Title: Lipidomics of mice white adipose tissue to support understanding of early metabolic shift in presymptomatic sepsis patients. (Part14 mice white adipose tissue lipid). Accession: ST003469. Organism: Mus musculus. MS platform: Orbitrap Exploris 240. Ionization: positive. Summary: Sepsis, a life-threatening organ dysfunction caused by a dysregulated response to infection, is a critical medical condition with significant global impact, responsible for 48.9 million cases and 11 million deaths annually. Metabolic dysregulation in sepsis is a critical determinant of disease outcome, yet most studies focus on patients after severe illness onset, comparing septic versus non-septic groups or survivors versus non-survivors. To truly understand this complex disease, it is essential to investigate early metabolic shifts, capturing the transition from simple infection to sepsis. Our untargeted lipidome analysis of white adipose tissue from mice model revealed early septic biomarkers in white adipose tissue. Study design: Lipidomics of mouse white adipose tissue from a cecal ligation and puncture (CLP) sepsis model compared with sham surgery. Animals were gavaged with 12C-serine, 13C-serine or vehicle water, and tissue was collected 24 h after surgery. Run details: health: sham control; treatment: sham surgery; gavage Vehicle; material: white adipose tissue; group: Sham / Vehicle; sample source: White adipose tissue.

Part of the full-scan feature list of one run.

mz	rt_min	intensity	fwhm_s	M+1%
1025.309	14.81	5.8e5	6	93
625.577	14.81	5.0e5	3	-
1041.335	14.81	4.0e5	7	-
1463.230	14.82	5.2e6	11	-
1487.263	14.83	6.9e5	9	-
893.720	14.83	4.4e5	10	86
1234.323	14.84	5.6e5	8	107
1368.183	14.85	4.8e6	3	118
1424.246	14.85	2.2e6	5	139
1308.306	14.85	8.7e5	4	114
888.765	14.85	5.9e5	20	-
227.451	14.85	5.8e5	3	-
1177.214	14.85	5.7e5	5	85
908.792	14.85	4.0e5	4	-
1330.318	14.85	3.7e5	9	-
1290.420	14.86	4.2e6	3	110
1304.430	14.86	3.5e6	4	112
1263.198	14.86	2.4e6	3	103
1159.184	14.86	2.0e6	3	96
1303.420	14.86	1.6e6	3	-
1249.235	14.86	1.5e6	5	122
1284.326	14.86	1.3e6	6	84
203.086	14.86	1.3e6	4	-
299.062	14.86	1.1e6	7	-
1185.308	14.86	1.0e6	3	109
1289.405	14.86	9.5e5	3	-
1248.358	14.86	9.2e5	3	-
852.250	14.86	7.3e5	4	-
1294.285	14.86	7.3e5	6	-
1263.641	14.86	7.1e5	3	99
268.978	14.86	6.8e5	5	-
1486.261	14.86	6.3e5	10	-
1456.438	14.86	6.0e5	7	81
907.260	14.86	5.0e5	5	-
315.854	14.86	4.7e5	3	-
992.264	14.86	4.6e5	6	156
316.103	14.86	4.2e5	3	-
556.442	14.86	3.9e5	20	-
1464.229	14.87	2.9e6	10	48
1430.347	14.87	1.9e6	5	90
